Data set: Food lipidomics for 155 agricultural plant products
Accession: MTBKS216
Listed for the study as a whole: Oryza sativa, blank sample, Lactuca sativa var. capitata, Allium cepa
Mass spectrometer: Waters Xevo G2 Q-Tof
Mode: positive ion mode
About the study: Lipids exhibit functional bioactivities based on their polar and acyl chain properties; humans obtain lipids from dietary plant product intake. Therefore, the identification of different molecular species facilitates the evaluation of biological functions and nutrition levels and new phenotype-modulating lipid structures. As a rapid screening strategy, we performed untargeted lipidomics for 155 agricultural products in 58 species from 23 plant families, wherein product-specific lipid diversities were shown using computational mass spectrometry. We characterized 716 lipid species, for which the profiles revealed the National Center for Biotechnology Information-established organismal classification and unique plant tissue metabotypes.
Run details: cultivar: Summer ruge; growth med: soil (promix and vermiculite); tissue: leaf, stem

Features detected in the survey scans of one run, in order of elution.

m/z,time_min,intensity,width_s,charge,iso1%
384.307,1.97,1.2e3,3,-,-
262.220,1.97,7.5e2,3,-,-
996.050,1.97,6.0e2,3,-,-
391.226,1.97,5.1e2,2,-,-
742.449,1.97,4.4e2,3,-,-
163.148,1.97,3.2e2,4,-,-
188.953,1.97,3.2e2,2,-,-
1000.563,1.97,3.2e2,2,-,-
335.257,1.98,1.4e3,6,-,-
262.232,1.98,9.8e2,2,-,-
676.446,1.98,7.6e2,2,1,33
301.212,1.98,7.4e2,3,-,-
371.285,1.98,4.1e2,2,-,-
243.211,1.99,1.3e3,5,-,-
646.456,1.99,4.6e2,3,-,-
275.256,1.99,3.9e2,4,-,-
703.494,2.00,7.7e2,3,-,-
599.395,2.00,4.1e2,4,-,-
227.130,2.00,3.2e2,2,-,-
703.468,2.01,1.2e3,4,-,-
355.279,2.01,5.0e2,4,-,-
197.004,2.01,3.7e2,4,-,-
840.561,2.01,3.7e2,2,-,-
583.413,2.02,1.1e3,6,-,-
522.355,2.02,7.1e2,3,-,-
617.420,2.02,5.0e2,4,-,-
704.459,2.02,4.7e2,4,-,-
661.416,2.02,4.6e2,2,-,-
242.250,2.03,6.9e2,3,-,-
304.249,2.03,1.3e3,3,-,-
691.397,2.03,7.3e2,5,-,-
615.416,2.03,3.8e2,4,-,-
300.291,2.03,3.8e2,7,-,-
687.451,2.03,1.0e3,3,-,-
675.439,2.03,8.0e2,3,-,-
287.223,2.03,6.5e2,2,-,-
634.398,2.03,4.4e2,3,-,-
754.455,2.04,6.0e2,1,-,-
741.450,2.04,3.9e2,2,-,-
703.397,2.04,6.5e2,2,-,-
893.484,2.05,1.4e3,3,1,55
698.446,2.05,7.9e2,2,-,-
890.532,2.05,6.4e2,4,-,-
633.413,2.05,4.5e2,6,-,-
692.413,2.05,5.1e2,4,-,-
285.218,2.05,5.0e2,2,-,-
617.435,2.05,4.8e2,2,-,-
760.469,2.05,3.2e2,2,-,-
754.482,2.06,3.9e2,1,-,-
675.428,2.06,7.4e2,3,-,-
718.463,2.06,6.8e2,2,-,-
766.422,2.06,5.3e2,3,-,-
690.487,2.06,4.8e2,2,-,-
149.025,2.06,4.2e2,4,-,-
188.960,2.07,7.1e2,2,-,-
691.438,2.07,3.3e2,1,-,-
190.964,2.07,5.0e2,2,-,-
600.392,2.07,4.2e2,2,-,-
890.548,2.07,4.1e2,3,-,-
1127.596,2.07,4.4e2,2,-,-
1127.942,2.07,3.3e2,2,-,-
324.293,2.08,1.3e3,2,-,-
599.404,2.08,4.9e2,3,-,-
787.496,2.08,4.1e2,3,-,-
704.469,2.08,3.9e2,3,-,-
175.151,2.08,3.7e2,3,-,-
584.423,2.08,3.3e2,3,-,-
701.456,2.08,1.1e3,2,-,-
324.288,2.08,7.8e2,3,-,-
510.351,2.08,3.8e2,1,-,-
300.283,2.09,7.3e2,1,-,-
730.474,2.09,3.8e2,3,-,-
331.281,2.09,9.0e2,2,-,-
515.314,2.09,4.4e2,2,-,-
337.328,2.09,3.3e2,3,-,-
149.932,2.10,1.0e3,5,-,-
813.494,2.10,8.7e2,2,-,-
675.440,2.10,5.9e2,2,-,-
718.463,2.10,5.7e2,2,1,31
242.249,2.10,5.1e2,4,-,-
190.959,2.10,5.1e2,5,-,-
646.460,2.10,4.2e2,2,-,-
617.421,2.10,4.2e2,1,-,-
522.342,2.10,3.2e2,2,-,-
376.267,2.10,3.4e2,1,-,-
149.935,2.10,6.7e2,3,-,-
352.325,2.10,5.4e2,3,-,-
830.516,2.10,3.4e2,3,-,-
600.418,2.11,1.1e3,7,-,-
583.423,2.11,4.9e2,5,-,-
255.235,2.11,3.8e2,3,-,-
285.222,2.11,1.1e3,5,-,-
170.134,2.11,6.0e2,2,-,-
599.405,2.11,4.3e2,3,-,-
661.477,2.11,3.2e2,2,-,-
676.426,2.12,5.1e2,4,-,-
392.281,2.12,4.3e2,3,-,-
181.125,2.12,3.4e2,8,-,-
841.559,2.12,3.3e2,5,-,-
788.500,2.13,7.0e2,6,-,-
703.477,2.13,4.3e2,3,-,-
620.426,2.14,1.1e3,4,-,-
789.522,2.14,3.6e2,5,-,-
584.410,2.14,3.5e2,4,-,-
353.328,2.15,4.2e2,4,-,-
526.347,2.16,6.9e2,3,-,-
1060.669,2.16,6.5e2,4,1,84
495.306,2.16,6.0e2,6,-,-
856.535,2.16,5.0e2,6,-,-
553.368,2.16,4.6e2,4,-,-
170.132,2.17,7.9e2,14,-,-
600.408,2.17,7.9e2,3,-,-
714.466,2.17,4.4e2,5,-,-
588.365,2.18,9.1e2,3,-,-
714.487,2.18,7.5e2,4,-,-
840.538,2.18,6.9e2,8,-,-
690.506,2.18,4.2e2,11,-,-
624.439,2.18,4.0e2,6,-,-
300.297,2.18,3.6e2,5,-,-
149.025,2.18,3.4e2,4,-,-
843.485,2.18,3.2e2,7,-,-
184.075,2.19,8.0e2,4,-,-
712.441,2.20,3.4e2,7,-,-
171.147,2.20,3.4e2,6,-,-
633.406,2.21,1.3e3,5,-,-
713.469,2.21,6.6e2,4,-,-
634.419,2.21,5.5e2,10,-,-
179.068,2.21,5.3e2,3,-,-
707.422,2.21,4.0e2,3,-,-
712.469,2.22,4.9e2,4,-,-
803.514,2.22,4.0e2,3,-,-
658.419,2.23,4.0e2,5,-,-
743.451,2.25,7.3e2,6,-,-
840.544,2.25,4.4e2,9,-,-
323.244,2.25,3.9e2,4,-,-
373.311,2.27,1.3e3,4,-,-
629.433,2.27,5.7e2,6,-,-
265.252,2.27,3.6e2,6,-,-
185.118,2.30,6.0e2,5,-,-
147.931,2.30,5.6e2,5,-,-
188.964,2.30,5.1e2,9,-,-
711.476,2.30,3.4e2,6,-,-
630.462,2.31,4.9e2,6,-,-
519.399,2.31,4.4e2,8,-,-
169.135,2.31,4.3e2,6,-,-
181.119,2.31,3.5e2,6,-,-
709.451,2.32,1.1e3,2,-,-
593.275,2.32,9.5e2,5,1,56
768.513,2.32,7.2e2,6,-,-
691.435,2.33,1.3e3,5,1,41
720.482,2.33,1.2e3,6,-,-
548.408,2.33,5.6e2,4,-,-
715.466,2.33,5.6e2,7,-,-
269.172,2.33,5.3e2,5,-,-
629.453,2.33,5.2e2,8,-,-
754.511,2.33,3.9e2,3,-,-
149.021,2.33,3.6e2,17,-,-
710.445,2.33,3.2e2,7,-,-
747.408,2.34,1.1e3,4,-,-
721.442,2.34,6.8e2,11,-,-
568.396,2.34,4.8e2,4,-,-
679.433,2.34,4.2e2,4,-,-
987.618,2.34,4.1e2,4,-,-
676.447,2.34,3.5e2,3,-,-
795.471,2.34,3.3e2,3,-,-
647.452,2.35,6.8e2,3,-,-
690.409,2.35,3.5e2,5,-,-
690.439,2.36,9.2e2,5,-,-
1276.362,2.36,3.2e2,6,-,-
581.410,2.37,5.7e2,6,-,-
986.606,2.39,1.1e3,3,-,-
188.957,2.39,6.5e2,3,-,-
744.448,2.39,6.0e2,3,-,-
567.409,2.40,1.2e3,5,-,-
743.434,2.40,1.0e3,4,-,-
580.396,2.40,8.0e2,4,-,-
524.369,2.40,5.2e2,4,1,36
391.279,2.40,4.7e2,5,-,-
609.420,2.40,4.6e2,13,-,-
171.151,2.40,4.1e2,6,-,-
300.286,2.40,3.7e2,8,-,-
777.476,2.40,6.2e2,6,-,-
776.479,2.40,5.0e2,3,-,-
773.521,2.42,7.8e2,6,-,-
147.934,2.42,5.1e2,13,-,-
757.462,2.42,3.6e2,6,-,-
629.453,2.42,3.5e2,11,-,-
144.983,2.42,3.2e2,4,-,-
719.467,2.43,5.1e2,5,-,-
814.523,2.47,1.1e3,6,-,-
719.444,2.47,5.4e2,6,-,-
688.470,2.49,3.8e2,4,-,-
690.500,2.49,3.7e2,6,-,-
706.491,2.50,7.6e2,7,-,-
640.432,2.50,3.6e2,6,-,-
604.425,2.52,5.8e2,9,-,-
655.415,2.52,5.1e2,3,-,-
600.307,2.52,4.1e2,9,-,-
199.169,2.52,3.8e2,6,-,-
815.522,2.53,7.2e2,9,-,-
